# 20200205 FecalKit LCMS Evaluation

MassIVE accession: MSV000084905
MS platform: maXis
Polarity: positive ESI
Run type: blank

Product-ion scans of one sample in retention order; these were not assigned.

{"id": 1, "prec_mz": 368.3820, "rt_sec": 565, "mzs": [80.917,123.018,137.034,150.041,177.071,209.058,237.094,251.111,279.146,311.111,311.138,366.147,366.187,368.379], "intensities": [91,88,99,65,105,60,80,77,94,66,159,113,70,1000]}

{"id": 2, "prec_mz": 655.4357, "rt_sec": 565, "mzs": [123.017,183.083,240.084,368.194,445.265,446.273,449.224,460.290,461.293,487.154,595.207,653.336,653.376,655.434], "intensities": [94,118,100,86,260,100,93,485,102,87,98,119,87,1000]}

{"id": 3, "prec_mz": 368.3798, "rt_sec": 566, "mzs": [80.918,82.914,123.017,137.075,165.033,181.067,191.047,193.063,198.849,223.079,237.097,294.134,296.152,368.379], "intensities": [106,103,128,62,73,149,77,57,66,108,118,55,63,1000]}

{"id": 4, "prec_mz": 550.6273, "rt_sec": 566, "mzs": [123.024,240.964,255.057,298.336,299.340,307.144,323.135,383.022,409.217,449.238,547.263,547.356,547.424,550.627], "intensities": [18,23,17,105,45,18,17,29,23,18,18,21,18,1000]}

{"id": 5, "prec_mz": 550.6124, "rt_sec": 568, "mzs": [80.915,93.037,123.017,178.077,184.870,197.023,288.051,298.336,299.342,372.949,379.095,381.143,515.218,547.419], "intensities": [182,113,201,127,121,132,116,1000,171,121,113,153,124,135]}

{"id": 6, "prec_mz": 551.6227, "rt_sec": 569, "mzs": [123.015,177.067,191.053,208.875,217.911,235.119,257.861,264.842,298.336,299.341,325.102,352.862,367.180,549.515], "intensities": [151,148,120,181,129,146,114,118,1000,312,118,144,142,185]}

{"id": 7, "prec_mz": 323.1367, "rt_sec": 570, "mzs": [80.918,84.061,111.054,223.112,253.088,265.093,265.120,267.114,321.115,321.162,321.186,321.220,321.305,323.135], "intensities": [76,105,91,71,67,193,73,158,83,263,211,127,150,1000]}

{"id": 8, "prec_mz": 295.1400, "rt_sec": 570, "mzs": [85.036,90.949,139.013,169.030,177.074,179.050,181.064,235.076,237.089,249.094,277.127,282.097,293.155,295.141], "intensities": [149,215,117,175,209,189,169,287,183,198,143,126,226,1000]}

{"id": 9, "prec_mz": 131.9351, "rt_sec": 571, "mzs": [90.949,103.929,104.932,121.941,122.942,131.935], "intensities": [39,114,49,1000,59,482]}

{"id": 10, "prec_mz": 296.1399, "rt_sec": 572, "mzs": [90.951,101.032,124.060,133.965,138.044,158.936,172.915,179.009,195.085,205.076,221.094,237.095,294.149,296.144], "intensities": [221,221,221,276,203,417,258,203,552,282,215,1000,294,503]}

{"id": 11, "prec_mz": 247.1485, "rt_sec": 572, "mzs": [80.917,124.062,125.064,148.064,165.094,184.871,189.093,206.128], "intensities": [44,1000,75,107,33,11,15,38]}

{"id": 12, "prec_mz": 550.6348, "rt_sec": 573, "mzs": [108.068,153.058,166.025,192.011,197.056,235.112,251.127,281.152,296.321,298.337,299.341,345.147,347.037,408.165], "intensities": [123,112,106,106,128,134,106,128,199,1000,311,155,120,125]}

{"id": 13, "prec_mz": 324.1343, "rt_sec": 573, "mzs": [146.958,181.140,193.066,195.077,207.049,209.070,217.105,235.109,251.071,265.170,275.111,289.185,305.204,313.718], "intensities": [667,783,934,717,700,917,717,650,850,667,800,800,1000,817]}

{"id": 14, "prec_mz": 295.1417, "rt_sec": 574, "mzs": [80.917,90.947,158.943,177.068,195.082,195.938,221.106,226.937,237.093,255.271,293.079,293.159,293.198,295.140], "intensities": [116,247,196,123,111,84,105,99,115,81,80,207,215,1000]}

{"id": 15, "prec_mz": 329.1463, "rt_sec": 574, "mzs": [82.911,90.947,100.974,123.014,124.996,131.023,164.057,183.042,191.010,197.060,237.099,327.140,327.158,329.147], "intensities": [69,125,82,135,131,66,116,88,97,152,66,122,131,1000]}

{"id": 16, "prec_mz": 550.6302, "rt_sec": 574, "mzs": [90.950,123.015,179.046,181.061,207.018,267.089,296.319,298.335,299.337,367.169,381.139,383.997,546.578,550.627], "intensities": [15,15,17,19,16,15,17,108,19,18,18,16,19,1000]}

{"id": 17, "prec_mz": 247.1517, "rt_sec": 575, "mzs": [80.917,88.043,107.031,124.062,125.066,143.981,148.064,165.090,166.093,189.094,191.032,206.123,207.127,247.154], "intensities": [82,11,25,1000,107,11,66,30,12,29,11,50,29,175]}

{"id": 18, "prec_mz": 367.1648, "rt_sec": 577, "mzs": [101.031,123.017,158.942,181.065,198.846,203.126,223.077,237.090,273.095,293.165,295.141,307.140,365.152,367.164], "intensities": [153,240,150,342,146,153,209,289,202,153,408,213,627,1000]}

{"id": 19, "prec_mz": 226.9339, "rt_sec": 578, "mzs": [80.917,90.948,127.955,129.946,139.962,143.938,158.942,184.190,185.084,192.003,193.145,196.050,211.112,225.055], "intensities": [126,1000,61,49,51,51,407,45,60,40,66,51,39,51]}

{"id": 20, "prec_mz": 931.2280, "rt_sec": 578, "mzs": [225.066,246.093,249.095,255.112,279.153,281.024,345.129,367.944,484.741,485.218,569.936,927.537,929.238,931.229], "intensities": [174,190,162,193,162,143,143,187,134,153,131,184,966,1000]}

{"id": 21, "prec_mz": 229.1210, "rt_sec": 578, "mzs": [80.914,91.950,109.074,114.000,123.060,127.046,145.936,148.067,173.002,186.949,193.146,211.112,211.149,214.045], "intensities": [149,169,169,169,159,184,179,1000,149,179,194,184,199,174]}

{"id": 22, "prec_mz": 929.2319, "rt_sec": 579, "mzs": [137.031,207.013,276.053,281.035,295.110,334.041,349.176,356.024,446.114,507.253,515.367,531.972,925.424,929.230], "intensities": [85,113,110,96,123,81,83,87,214,83,79,83,102,1000]}

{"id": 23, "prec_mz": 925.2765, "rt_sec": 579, "mzs": [184.869,216.907,225.031,237.099,266.987,299.047,341.014,355.066,365.015,371.095,445.112,628.917,889.267,923.408], "intensities": [387,369,357,363,464,655,554,744,351,1000,405,339,440,417]}

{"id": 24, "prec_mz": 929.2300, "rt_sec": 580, "mzs": [197.062,216.909,266.991,268.985,270.977,355.054,356.061,357.057,359.026,359.059,372.092,430.096,888.982,929.234], "intensities": [78,72,134,137,91,167,83,190,93,80,76,99,82,1000]}

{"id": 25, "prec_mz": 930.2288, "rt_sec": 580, "mzs": [208.016,223.072,263.117,266.990,268.991,300.054,355.068,357.057,371.087,373.094,374.092,431.093,521.133,930.228], "intensities": [90,90,86,77,77,91,81,96,107,189,96,121,92,1000]}

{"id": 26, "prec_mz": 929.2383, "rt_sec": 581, "mzs": [149.024,164.945,281.040,299.049,313.121,325.158,342.010,355.066,372.095,395.200,397.204,586.070,889.013,929.243], "intensities": [168,124,209,165,195,126,126,170,250,245,124,137,168,1000]}

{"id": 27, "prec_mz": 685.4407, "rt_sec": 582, "mzs": [144.964,181.065,209.058,218.900,265.085,283.105,323.176,389.111,401.167,429.208,463.389,585.527,683.551,685.435], "intensities": [114,138,114,111,134,136,116,118,147,178,134,180,154,1000]}

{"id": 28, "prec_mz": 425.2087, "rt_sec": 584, "mzs": [121.034,123.013,177.066,178.076,195.079,231.013,237.094,244.835,249.096,251.075,295.135,423.145,423.193,425.207], "intensities": [153,164,191,145,156,231,258,153,145,153,175,148,468,1000]}

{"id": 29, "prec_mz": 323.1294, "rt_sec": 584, "mzs": [80.916,150.047,179.049,193.063,205.032,235.111,263.149,265.090,265.126,267.103,279.018,282.301,321.156,321.191], "intensities": [335,169,262,285,202,225,149,288,255,205,169,169,1000,398]}

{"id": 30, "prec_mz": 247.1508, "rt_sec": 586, "mzs": [80.919,83.028,107.032,124.062,125.065,148.064,165.091,189.099,206.122,207.123,247.153], "intensities": [19,11,13,1000,105,57,18,15,44,13,134]}
